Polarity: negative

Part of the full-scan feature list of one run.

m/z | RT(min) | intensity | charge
183.017 | 1.28 | 1.3e1 | -
516.957 | 1.29 | 2.8e1 | -
474.931 | 1.29 | 3.5e1 | -
492.950 | 1.29 | 2.6e1 | -
152.895 | 1.29 | 2.1e1 | -
423.330 | 1.29 | 1.5e1 | -
782.038 | 1.30 | 2.9e1 | -
503.164 | 1.31 | 3.1e1 | -
494.931 | 1.31 | 1.0e1 | -
459.992 | 1.31 | 7.7e0 | -
297.119 | 1.32 | 2.7e1 | -
567.055 | 1.32 | 1.1e1 | -
438.032 | 1.33 | 2.8e1 | -
767.039 | 1.33 | 2.0e1 | -
802.013 | 1.33 | 8.5e0 | -
479.970 | 1.33 | 7.2e0 | -
117.022 | 1.33 | 5.1e0 | -
288.070 | 1.34 | 3.0e1 | -
617.949 | 1.34 | 8.1e0 | -
355.000 | 1.34 | 1.3e1 | -
273.098 | 1.34 | 1.2e1 | -
112.989 | 1.34 | 1.1e1 | -
102.953 | 1.34 | 8.9e0 | -
160.894 | 1.34 | 6.1e0 | -
115.004 | 1.35 | 1.0e1 | -
177.036 | 1.35 | 1.0e1 | -
116.927 | 1.36 | 2.1e1 | -
378.033 | 1.36 | 2.0e1 | -
457.955 | 1.37 | 3.6e1 | -
566.058 | 1.37 | 2.0e1 | -
489.890 | 1.37 | 4.1e0 | -
200.952 | 1.39 | 7.9e0 | -
346.039 | 1.40 | 2.2e1 | -
341.108 | 1.42 | 2.9e1 | -
424.027 | 1.42 | 2.6e1 | -
354.996 | 1.42 | 2.4e1 | -
153.067 | 1.42 | 1.5e1 | -
232.956 | 1.43 | 1.4e1 | -
361.995 | 1.44 | 3.6e1 | -
127.051 | 1.44 | 9.0e0 | -
342.117 | 1.44 | 6.1e0 | -
456.956 | 1.45 | 2.4e1 | -
665.095 | 1.45 | 8.8e0 | -
913.292 | 1.45 | 8.1e0 | -
366.029 | 1.45 | 5.1e0 | -
478.957 | 1.45 | 4.1e0 | -
567.890 | 1.45 | 4.1e0 | -
764.036 | 1.45 | 1.8e1 | -
802.011 | 1.45 | 1.7e1 | -
310.050 | 1.45 | 1.1e1 | -
181.060 | 1.45 | 8.1e0 | -
405.046 | 1.45 | 8.1e0 | -
404.050 | 1.46 | 2.9e1 | -
689.060 | 1.46 | 1.6e1 | -
145.060 | 1.46 | 1.1e1 | -
102.946 | 1.46 | 7.1e0 | -
112.989 | 1.46 | 6.1e0 | -
230.955 | 1.47 | 3.6e1 | -
354.062 | 1.47 | 3.5e1 | -
705.029 | 1.47 | 3.3e1 | -
116.931 | 1.47 | 1.6e1 | -
970.182 | 1.47 | 1.5e1 | -
397.964 | 1.47 | 8.1e0 | -
308.985 | 1.47 | 5.9e0 | -
328.059 | 1.48 | 3.2e1 | -
345.039 | 1.48 | 2.7e1 | -
135.054 | 1.48 | 1.4e1 | -
171.074 | 1.48 | 6.2e0 | -
503.169 | 1.48 | 5.1e0 | -
508.893 | 1.48 | 3.0e0 | -
354.994 | 1.49 | 2.3e1 | -
177.037 | 1.49 | 2.0e1 | -
653.124 | 1.49 | 1.6e1 | -
1023.090 | 1.49 | 1.0e1 | -
129.041 | 1.49 | 5.1e0 | -
356.992 | 1.50 | 2.0e1 | -
847.111 | 1.50 | 1.0e1 | -
798.015 | 1.50 | 6.1e0 | -
551.010 | 1.51 | 8.9e0 | -
719.982 | 1.51 | 8.1e0 | -
913.261 | 1.52 | 1.4e1 | -
1007.131 | 1.52 | 7.1e0 | -
423.023 | 1.53 | 1.4e1 | -
297.126 | 1.55 | 1.2e1 | -
761.034 | 1.56 | 1.1e1 | -
111.008 | 1.57 | 2.2e1 | -
103.921 | 1.57 | 1.2e1 | -
247.843 | 1.57 | 6.1e0 | -
104.929 | 1.57 | 6.1e0 | -
179.052 | 1.58 | 6.1e0 | -
535.003 | 1.59 | 1.1e1 | -
146.949 | 1.59 | 9.1e0 | -
133.048 | 1.60 | 1.3e1 | -
913.272 | 1.62 | 6.1e0 | -
272.089 | 1.62 | 5.3e0 | -
191.020 | 1.63 | 9.4e0 | -
206.979 | 1.63 | 6.1e0 | -
133.052 | 1.63 | 6.1e0 | -
145.928 | 1.63 | 4.1e0 | -
439.025 | 1.64 | 9.1e0 | -
132.871 | 1.65 | 5.1e0 | -
457.096 | 1.65 | 3.0e0 | -
128.035 | 1.66 | 3.4e1 | -
763.197 | 1.67 | 1.2e1 | -
631.153 | 1.67 | 3.0e0 | -
346.993 | 1.67 | 9.1e0 | -
304.966 | 1.67 | 4.1e0 | -
151.958 | 1.68 | 1.6e1 | -
282.926 | 1.69 | 1.0e1 | -
256.943 | 1.69 | 5.0e0 | -
381.902 | 1.70 | 2.6e1 | -
272.992 | 1.70 | 1.0e1 | -
566.062 | 1.70 | 6.1e0 | -
169.931 | 1.70 | 6.1e0 | -
708.806 | 1.70 | 4.1e0 | -
221.900 | 1.71 | 1.9e1 | -
170.943 | 1.71 | 1.9e1 | -
126.951 | 1.71 | 1.8e1 | -
352.938 | 1.71 | 1.4e1 | -
255.935 | 1.71 | 6.0e0 | -
914.263 | 1.71 | 5.1e0 | -
312.880 | 1.71 | 4.1e0 | -
416.992 | 1.72 | 2.6e1 | -
486.995 | 1.72 | 2.4e1 | -
553.896 | 1.72 | 1.6e1 | -
161.011 | 1.72 | 1.0e1 | -
435.898 | 1.73 | 1.7e1 | -
402.941 | 1.73 | 1.3e1 | -
143.955 | 1.73 | 6.1e0 | -
359.046 | 1.73 | 7.5e0 | -
913.267 | 1.74 | 3.1e1 | -
116.928 | 1.74 | 1.9e1 | -
370.992 | 1.74 | 6.1e0 | -
126.947 | 1.77 | 1.5e1 | -
102.946 | 1.78 | 1.1e1 | -
649.151 | 1.78 | 5.1e0 | -
765.231 | 1.79 | 9.1e0 | -
188.057 | 1.82 | 1.6e1 | -
430.034 | 1.82 | 9.1e0 | -
159.892 | 1.83 | 6.1e0 | -
312.110 | 1.84 | 2.6e1 | -
1208.434 | 1.84 | 6.1e0 | -
565.047 | 1.85 | 2.0e1 | -
598.142 | 1.85 | 1.2e1 | -
554.090 | 1.86 | 1.5e1 | -
103.920 | 1.86 | 1.1e1 | -
710.123 | 1.88 | 1.2e1 | -
637.088 | 1.88 | 8.1e0 | -
111.013 | 1.88 | 7.1e0 | -
766.239 | 1.89 | 2.1e1 | -
152.899 | 1.89 | 1.1e1 | -
617.944 | 1.89 | 7.0e0 | -
288.057 | 1.89 | 4.1e0 | -
762.029 | 1.89 | 2.7e1 | -
150.044 | 1.89 | 1.8e1 | -
651.097 | 1.89 | 1.8e1 | -
117.021 | 1.89 | 1.7e1 | -
663.061 | 1.89 | 1.5e1 | -
593.115 | 1.89 | 1.5e1 | -
172.956 | 1.89 | 1.5e1 | -
703.012 | 1.89 | 1.5e1 | -
378.023 | 1.89 | 7.0e0 | -
116.931 | 1.90 | 2.1e1 | -
662.052 | 1.90 | 1.6e1 | -
673.049 | 1.90 | 1.2e1 | -
764.988 | 1.90 | 8.1e0 | -
161.040 | 1.91 | 6.1e0 | -
422.030 | 1.93 | 1.9e1 | -
100.042 | 1.93 | 8.2e0 | -
183.017 | 1.94 | 1.9e1 | -
1241.382 | 1.95 | 2.8e1 | -
142.049 | 1.95 | 8.1e0 | -
340.110 | 1.95 | 1.6e1 | -
101.936 | 1.95 | 4.1e0 | -
178.051 | 1.96 | 2.3e1 | -
666.054 | 1.96 | 2.0e1 | -
134.982 | 1.96 | 7.1e0 | -
173.866 | 1.96 | 7.1e0 | -
698.102 | 1.97 | 1.3e1 | -
668.090 | 1.97 | 1.2e1 | -
936.306 | 1.97 | 3.0e0 | -
1007.292 | 1.98 | 1.9e1 | -
816.128 | 1.98 | 1.9e1 | -
777.224 | 1.98 | 1.3e1 | -
565.054 | 1.99 | 1.4e1 | -
341.104 | 2.00 | 1.2e1 | -
451.051 | 2.00 | 2.1e1 | -
452.056 | 2.00 | 1.5e1 | -
1160.832 | 2.01 | 1.1e1 | -
1079.341 | 2.02 | 1.0e1 | -
159.893 | 2.02 | 6.1e0 | -
1007.274 | 2.03 | 2.2e1 | -
483.117 | 2.03 | 1.3e1 | -
1008.292 | 2.03 | 1.1e1 | -
113.026 | 2.03 | 1.0e1 | -
278.032 | 2.03 | 1.0e1 | -
117.930 | 2.03 | 5.1e0 | -
133.052 | 2.04 | 2.7e1 | -
1313.413 | 2.04 | 1.2e1 | 2
779.238 | 2.05 | 1.5e1 | -
145.930 | 2.06 | 1.0e1 | -
218.873 | 2.06 | 8.1e0 | -
130.084 | 2.06 | 2.6e1 | -
1079.822 | 2.07 | 1.2e1 | -
162.983 | 2.07 | 7.1e0 | -
206.972 | 2.07 | 7.1e0 | -
1232.369 | 2.08 | 1.0e1 | -
635.110 | 2.09 | 7.4e0 | -
217.864 | 2.09 | 5.1e0 | -
582.149 | 2.10 | 1.1e1 | -
103.918 | 2.10 | 1.1e1 | -
161.048 | 2.11 | 2.1e1 | -
1079.313 | 2.11 | 1.6e1 | -
1385.928 | 2.11 | 1.2e1 | -
1323.383 | 2.12 | 2.1e1 | -
665.080 | 2.12 | 1.5e1 | -
1692.513 | 2.14 | 1.0e1 | -
685.177 | 2.16 | 2.6e1 | -
1692.029 | 2.16 | 1.2e1 | -
102.947 | 2.17 | 2.0e1 | -
1538.955 | 2.17 | 1.2e1 | -
162.984 | 2.18 | 6.3e0 | -
384.005 | 2.20 | 1.1e1 | -
113.027 | 2.20 | 1.0e1 | -
101.025 | 2.20 | 8.0e0 | -
117.934 | 2.20 | 6.0e0 | -
395.014 | 2.21 | 6.1e0 | -
101.020 | 2.22 | 1.0e1 | -
359.000 | 2.22 | 1.0e1 | -
134.867 | 2.22 | 7.1e0 | -
115.920 | 2.22 | 6.1e0 | -
161.047 | 2.22 | 2.6e1 | -
158.937 | 2.22 | 6.1e0 | -
666.057 | 2.22 | 5.1e0 | -
103.926 | 2.23 | 9.6e0 | -
1539.504 | 2.23 | 5.1e0 | -
160.896 | 2.24 | 5.7e0 | -
351.094 | 2.26 | 9.5e0 | -
171.943 | 2.26 | 7.1e0 | -
132.872 | 2.27 | 7.1e0 | -
387.978 | 2.28 | 1.1e1 | -
409.000 | 2.28 | 7.1e0 | -
134.986 | 2.28 | 6.5e0 | -
643.117 | 2.28 | 2.7e1 | 1
325.107 | 2.31 | 3.2e1 | -
161.042 | 2.31 | 1.7e1 | -
613.154 | 2.31 | 1.2e1 | -
152.901 | 2.31 | 9.1e0 | -
113.025 | 2.31 | 7.1e0 | -
423.026 | 2.31 | 5.1e0 | -
326.098 | 2.32 | 1.6e1 | -
449.988 | 2.32 | 4.1e0 | -
146.943 | 2.33 | 1.1e1 | -
103.922 | 2.33 | 1.2e1 | -
206.974 | 2.33 | 1.1e1 | -
562.109 | 2.33 | 1.0e1 | -
102.950 | 2.34 | 1.8e1 | -
112.987 | 2.34 | 4.1e0 | -
667.069 | 2.35 | 6.3e0 | -
173.873 | 2.36 | 8.6e0 | -
418.086 | 2.37 | 2.1e1 | -
262.859 | 2.37 | 5.1e0 | -
172.064 | 2.37 | 3.0e0 | -
301.086 | 2.39 | 9.1e0 | -
279.995 | 2.40 | 2.3e1 | -
183.016 | 2.40 | 1.6e1 | -
100.937 | 2.40 | 4.8e0 | -
534.054 | 2.40 | 4.1e0 | -
276.964 | 2.41 | 1.9e1 | -
368.982 | 2.42 | 2.5e1 | -
506.137 | 2.42 | 9.1e0 | -
147.045 | 2.43 | 2.5e1 | -
341.097 | 2.44 | 1.6e1 | -
101.023 | 2.46 | 2.1e1 | -
229.020 | 2.46 | 8.1e0 | -
161.050 | 2.47 | 3.6e1 | -
619.995 | 2.47 | 7.1e0 | -
101.940 | 2.48 | 5.1e0 | -
134.869 | 2.48 | 5.1e0 | -
111.010 | 2.49 | 5.7e0 | -
112.985 | 2.49 | 4.1e0 | -
143.039 | 2.49 | 4.1e0 | -
335.135 | 2.49 | 2.1e1 | -
162.986 | 2.49 | 8.1e0 | -
115.924 | 2.49 | 5.1e0 | -
449.117 | 2.50 | 2.2e1 | -
376.043 | 2.51 | 1.3e1 | -
103.919 | 2.53 | 1.1e1 | -
437.948 | 2.53 | 8.1e0 | -
125.025 | 2.55 | 1.2e1 | -
129.931 | 2.55 | 4.1e0 | -
118.990 | 2.55 | 7.1e0 | -
147.046 | 2.56 | 3.0e1 | -
115.919 | 2.56 | 7.6e0 | -
156.895 | 2.56 | 5.1e0 | -
461.033 | 2.58 | 3.6e1 | -
406.513 | 2.58 | 2.4e1 | -
290.987 | 2.58 | 2.4e1 | -
116.930 | 2.58 | 2.1e1 | -
839.032 | 2.58 | 1.6e1 | -
378.989 | 2.58 | 1.5e1 | -
493.026 | 2.59 | 3.2e1 | -
495.023 | 2.59 | 1.8e1 | -
511.037 | 2.59 | 1.6e1 | -
176.032 | 2.59 | 1.4e1 | -
152.898 | 2.60 | 2.9e1 | -
500.959 | 2.60 | 2.2e1 | -
575.940 | 2.60 | 7.1e0 | -
103.922 | 2.63 | 1.3e1 | -
611.144 | 2.65 | 2.7e1 | -
368.991 | 2.66 | 2.5e1 | -
455.999 | 2.66 | 8.1e0 | -
597.083 | 2.66 | 4.1e0 | -
116.929 | 2.67 | 1.9e1 | -
465.962 | 2.68 | 1.5e1 | -
145.923 | 2.70 | 6.1e0 | -
100.930 | 2.70 | 6.1e0 | -
132.867 | 2.70 | 4.1e0 | -
461.137 | 2.71 | 2.7e1 | -
611.133 | 2.71 | 1.7e1 | -
146.082 | 2.71 | 1.6e1 | -
112.986 | 2.71 | 4.3e0 | -
380.162 | 2.74 | 2.5e1 | -
463.044 | 2.74 | 5.1e0 | -
128.934 | 2.74 | 4.1e0 | -
338.093 | 2.76 | 3.3e1 | -
306.077 | 2.76 | 2.0e1 | -
418.012 | 2.77 | 3.0e1 | -
236.976 | 2.77 | 2.6e1 | -
296.002 | 2.77 | 2.4e1 | -
514.211 | 2.77 | 1.5e1 | -
100.939 | 2.77 | 5.1e0 | -
115.916 | 2.78 | 6.1e0 | -
612.149 | 2.81 | 8.1e0 | -
128.931 | 2.81 | 4.1e0 | -
132.870 | 2.82 | 6.2e0 | -
451.055 | 2.84 | 3.2e1 | -
115.918 | 2.84 | 7.9e0 | -
611.155 | 2.86 | 1.5e1 | -
354.101 | 2.87 | 2.5e1 | -
412.008 | 2.87 | 1.8e1 | -
103.922 | 2.89 | 1.5e1 | -
173.868 | 2.90 | 8.1e0 | -
931.288 | 2.90 | 6.1e0 | -
147.902 | 2.92 | 3.0e0 | -
432.102 | 2.93 | 2.7e1 | -
162.987 | 2.93 | 1.2e1 | -
449.111 | 2.94 | 7.1e0 | -
569.091 | 2.95 | 6.1e0 | -
103.919 | 2.96 | 1.1e1 | -
146.944 | 2.97 | 1.2e1 | -
172.861 | 2.97 | 5.1e0 | -
676.146 | 2.98 | 3.0e0 | -
175.979 | 2.99 | 1.1e1 | -
347.002 | 2.99 | 9.1e0 | -
183.012 | 3.02 | 1.8e1 | -
1153.396 | 3.02 | 1.1e1 | -
162.893 | 3.02 | 9.1e0 | -
429.136 | 3.03 | 1.9e1 | -
159.896 | 3.03 | 7.1e0 | -
160.896 | 3.03 | 6.1e0 | -
217.864 | 3.04 | 6.1e0 | -
145.930 | 3.04 | 7.1e0 | -
1091.342 | 3.04 | 2.0e0 | -
206.975 | 3.05 | 1.8e1 | -
178.974 | 3.05 | 7.9e0 | -
499.128 | 3.05 | 3.0e0 | -
100.935 | 3.06 | 4.8e0 | -
102.949 | 3.07 | 2.5e1 | -
146.937 | 3.07 | 1.7e1 | -
103.921 | 3.07 | 1.5e1 | -
174.890 | 3.07 | 4.1e0 | -
173.875 | 3.08 | 1.2e1 | -
114.946 | 3.08 | 2.0e0 | -
183.015 | 3.10 | 2.0e1 | -
148.902 | 3.10 | 3.0e0 | -
152.898 | 3.10 | 7.8e0 | -
115.917 | 3.10 | 5.1e0 | -
406.032 | 3.11 | 7.1e0 | -
223.056 | 3.12 | 8.1e0 | -
128.927 | 3.12 | 6.4e0 | -
603.950 | 3.12 | 3.0e0 | -
611.148 | 3.13 | 1.7e1 | -
360.003 | 3.13 | 1.7e1 | -
272.097 | 3.13 | 1.2e1 | -
288.067 | 3.13 | 7.1e0 | -
443.044 | 3.14 | 2.0e1 | -
635.107 | 3.14 | 3.0e0 | -
361.106 | 3.15 | 5.7e0 | -
102.951 | 3.15 | 2.0e1 | -
115.922 | 3.15 | 9.1e0 | -
561.009 | 3.15 | 5.1e0 | -
217.864 | 3.16 | 6.1e0 | -
117.934 | 3.16 | 5.1e0 | -
613.148 | 3.17 | 5.1e0 | -
654.150 | 3.18 | 1.3e1 | -
262.863 | 3.18 | 8.0e0 | -
162.980 | 3.18 | 6.1e0 | -
103.922 | 3.19 | 1.2e1 | -
112.990 | 3.19 | 6.7e0 | -
